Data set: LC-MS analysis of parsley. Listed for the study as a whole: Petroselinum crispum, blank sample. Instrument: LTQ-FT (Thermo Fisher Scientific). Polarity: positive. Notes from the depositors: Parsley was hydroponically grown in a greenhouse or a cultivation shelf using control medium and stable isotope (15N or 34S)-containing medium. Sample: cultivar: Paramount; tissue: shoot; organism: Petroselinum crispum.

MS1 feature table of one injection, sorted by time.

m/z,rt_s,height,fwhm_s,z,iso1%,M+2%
482.2597,2258,7.7e4,25,1,18,-
796.3432,2258,6.0e4,15,1,51,-
387.2014,2259,1.3e5,16,1,22,-
447.2225,2259,4.5e4,16,-,-,-
614.3304,2259,3.8e4,13,-,-,-
727.2081,2261,1.4e5,17,1,35,9
309.1908,2261,1.0e5,13,1,19,-
614.2952,2261,5.2e4,10,-,-,-
881.4601,2261,4.8e4,10,1,37,-
552.8671,2261,4.7e4,14,-,-,-
458.2597,2263,1.1e5,13,1,15,-
552.8818,2265,4.7e4,10,-,-,-
691.0970,2265,4.5e4,15,-,-,-
614.3106,2267,5.4e4,17,-,-,-
412.2179,2271,4.7e4,13,-,-,-
371.2065,2271,4.3e4,13,1,23,-
614.2838,2273,4.6e4,14,-,-,-
691.0659,2273,3.7e4,10,-,-,-
556.2391,2275,9.6e4,12,-,-,-
452.2129,2277,4.7e4,18,1,19,-
614.2992,2279,5.6e4,18,-,-,-
691.0754,2281,5.1e4,14,-,-,-
1453.3413,2283,1.3e5,16,1,68,35
552.8622,2285,5.5e4,24,-,-,-
556.2395,2287,1.1e5,16,1,28,-
479.1187,2287,6.1e4,20,1,29,-
614.3170,2291,6.1e4,12,-,-,-
552.8868,2291,5.4e4,12,-,-,-
691.1048,2291,5.2e4,10,-,-,-
406.2436,2293,5.4e4,14,1,20,-
881.4598,2299,9.4e4,14,1,45,-
614.3076,2299,6.2e4,16,-,-,-
898.4867,2299,6.0e4,14,1,41,13
552.8793,2299,5.6e4,16,-,-,-
479.1891,2299,4.6e4,20,1,23,-
486.2912,2299,3.8e4,14,1,24,-
741.2034,2301,7.1e4,12,1,35,-
485.2231,2303,7.4e4,22,1,27,-
502.6176,2303,4.0e4,22,-,-,-
389.2171,2305,3.8e4,37,1,19,-
346.1497,2309,4.0e4,22,1,23,-
614.2988,2311,5.5e4,28,-,-,-
552.8712,2311,5.1e4,26,-,-,-
691.0843,2311,4.7e4,20,-,-,-
661.3072,2314,5.2e4,12,1,38,-
350.2174,2314,4.2e4,18,1,15,-
665.3746,2316,6.3e4,14,1,34,-
614.3206,2316,4.9e4,8,-,-,-
691.1096,2316,4.0e4,10,-,-,-
498.1543,2318,5.4e4,22,1,28,-
451.1577,2320,4.6e4,14,1,22,-
281.1595,2322,5.9e4,16,1,12,-
413.2019,2322,5.0e4,14,-,-,-
501.2179,2324,9.9e4,16,1,18,-
518.2445,2324,7.0e4,16,-,-,-
614.3186,2326,5.5e4,8,-,-,-
552.8872,2326,4.8e4,6,-,-,-
816.4232,2328,4.5e4,12,1,38,-
614.3267,2328,3.7e4,16,-,-,-
535.1086,2330,9.6e4,16,1,25,-
885.4332,2332,7.9e4,18,1,51,13
614.3102,2332,6.3e4,32,-,-,-
550.1770,2332,6.2e4,28,1,27,-
552.8810,2332,5.6e4,20,-,-,-
404.2280,2332,5.3e4,20,1,21,-
691.0971,2332,4.9e4,32,-,-,-
533.1505,2332,4.1e4,28,-,-,-
432.2593,2334,1.3e5,18,1,25,-
790.4230,2334,1.1e5,14,1,43,-
519.2438,2334,7.7e4,16,1,27,-
614.2896,2334,7.3e4,12,-,-,-
207.1380,2334,6.3e4,16,1,19,-
813.2096,2334,6.3e4,18,1,36,16
552.8631,2334,6.2e4,10,-,-,-
691.0725,2334,6.0e4,10,-,-,-
919.3463,2334,5.3e4,14,1,49,-
225.1487,2334,4.7e4,16,-,-,-
502.6050,2334,4.5e4,10,-,-,-
425.1574,2334,4.4e4,20,1,23,-
425.0927,2334,3.8e4,34,-,-,-
400.2179,2336,8.2e4,20,1,14,-
786.4123,2336,7.2e4,14,1,32,-
387.1949,2336,6.0e4,20,1,35,-
613.2495,2338,7.0e4,18,1,30,-
866.4394,2338,5.9e4,14,1,39,-
552.8918,2338,5.1e4,26,-,-,-
509.2232,2338,4.7e4,32,1,22,-
691.1124,2338,4.6e4,16,-,-,-
631.2600,2340,1.2e5,18,1,30,-
480.2440,2340,7.8e4,18,1,28,-
501.1734,2340,3.8e4,22,-,-,-
552.8730,2342,4.8e4,30,-,-,-
691.0861,2342,4.7e4,32,-,-,-
389.2170,2344,6.4e4,16,1,17,-
516.2652,2350,5.7e4,46,1,28,-
500.1721,2352,9.9e4,49,1,21,-
549.1240,2352,4.0e4,16,1,31,-
679.2236,2362,9.8e4,22,1,30,8
614.2905,2362,4.3e4,16,-,-,-
511.2385,2362,3.7e4,8,-,-,-
552.8952,2364,3.9e4,48,-,-,-
511.2387,2368,5.1e4,14,1,31,-
406.2435,2370,5.8e4,14,1,16,-
427.0872,2372,4.2e4,28,-,-,-
614.2983,2374,4.4e4,16,-,-,-
631.2596,2376,9.8e4,19,1,29,6
614.3073,2376,5.6e4,11,-,-,-
552.8784,2376,5.1e4,14,-,-,-
465.2330,2378,1.3e5,16,1,21,-
447.2226,2378,3.9e4,11,1,21,-
491.1913,2380,9.4e4,19,1,26,-
400.2178,2380,7.7e4,13,1,18,-
443.2976,2382,4.3e4,13,-,-,-
459.6977,2382,3.8e4,9,2,38,-
614.3296,2384,5.0e4,27,-,-,-
691.1208,2384,4.0e4,17,-,-,-
309.1907,2388,4.2e4,32,-,-,-
614.3049,2390,4.5e4,12,-,-,-
552.8768,2390,4.2e4,22,-,-,-
413.1079,2392,9.0e4,24,1,19,-
562.1768,2392,6.0e4,24,1,24,-
621.1816,2394,4.2e4,16,1,34,-
516.2654,2394,4.0e4,20,-,-,-
552.8865,2396,3.8e4,39,-,-,-
522.2182,2402,8.2e4,16,1,24,-
521.2018,2404,5.4e4,20,1,37,-
556.2392,2404,4.8e4,18,1,43,-
614.2921,2404,3.9e4,8,-,-,-
364.1683,2405,7.2e4,10,-,-,-
614.3020,2405,4.9e4,16,-,-,-
441.2330,2405,4.7e4,16,1,22,-
482.2596,2407,1.1e5,18,1,22,-
345.1544,2411,6.2e4,18,1,18,-
725.3231,2411,4.8e4,12,1,26,-
861.4344,2411,4.0e4,14,1,49,-
380.1915,2413,7.8e4,18,1,21,-
432.1864,2415,7.5e4,20,1,19,-
305.1228,2417,4.1e4,6,-,-,-
646.2922,2421,5.5e4,18,1,32,-
552.8791,2421,3.7e4,8,-,-,-
706.2343,2423,4.4e4,12,1,38,-
450.1971,2425,1.2e5,17,1,25,-
502.6287,2425,4.0e4,25,-,-,-
614.3107,2427,6.1e4,17,-,-,-
772.3241,2427,5.9e4,13,1,34,-
430.1344,2429,1.2e5,26,1,15,-
631.2602,2429,8.9e4,17,1,24,-
465.2331,2429,8.1e4,15,-,-,-
623.2546,2429,4.3e4,14,1,27,-
571.1871,2431,1.4e5,23,-,-,-
497.1140,2431,5.5e4,23,1,21,-
552.8824,2431,5.1e4,10,-,-,-
683.2165,2431,5.0e4,23,-,-,-
511.2387,2431,4.8e4,23,1,29,-
967.3881,2431,4.0e4,17,1,44,-
569.3205,2431,4.0e4,11,2,50,-
395.0973,2431,3.7e4,26,1,26,-
614.3386,2433,5.5e4,9,-,-,-
552.9057,2433,5.1e4,6,-,-,-
361.0896,2433,5.0e4,26,1,17,-
691.1294,2433,4.8e4,15,-,-,-
340.1027,2434,5.9e4,28,-,-,-
854.2367,2434,5.0e4,13,1,36,-
553.1766,2436,4.8e4,23,-,-,-
572.1903,2436,3.9e4,21,-,-,-
614.3180,2438,6.5e4,9,-,-,-
552.8897,2438,5.7e4,35,-,-,-
647.2656,2438,4.3e4,21,1,26,-
456.2440,2440,1.2e5,13,1,24,-
669.2967,2440,6.0e4,26,1,23,-
552.8988,2442,5.5e4,36,-,-,-
691.1187,2442,5.1e4,36,-,-,-
502.6362,2442,3.8e4,36,-,-,-
393.1756,2444,5.3e4,26,-,-,-
756.3289,2446,3.9e4,13,1,32,-
607.2024,2446,3.8e4,28,-,-,-
552.8775,2448,4.7e4,10,-,-,-
517.2281,2452,9.8e4,14,1,32,-
552.9023,2455,4.1e4,11,-,-,-
691.1224,2455,4.0e4,8,-,-,-
502.2858,2457,1.4e5,15,1,22,-
323.2064,2457,8.9e4,17,1,17,-
465.2331,2457,7.2e4,15,1,21,-
472.2753,2457,6.6e4,37,1,24,-
609.2757,2457,5.1e4,15,1,33,-
477.1868,2457,4.0e4,17,1,25,-
495.1839,2459,7.9e4,17,-,-,-
479.2098,2459,4.1e4,13,1,26,-
480.2439,2461,1.4e5,15,1,18,-
530.1871,2461,6.5e4,21,1,32,-
614.3058,2461,5.4e4,19,-,-,-
513.1604,2463,7.4e4,21,1,32,-
385.1857,2463,7.4e4,19,1,24,-
691.1062,2463,4.1e4,41,-,-,-
339.0921,2465,8.4e4,15,1,16,-
881.3864,2465,5.0e4,11,1,48,-
425.1442,2467,1.1e5,17,1,22,-
441.1967,2467,1.0e5,15,1,21,-
458.2232,2467,1.0e5,17,1,26,-
552.8867,2467,4.7e4,13,-,-,-
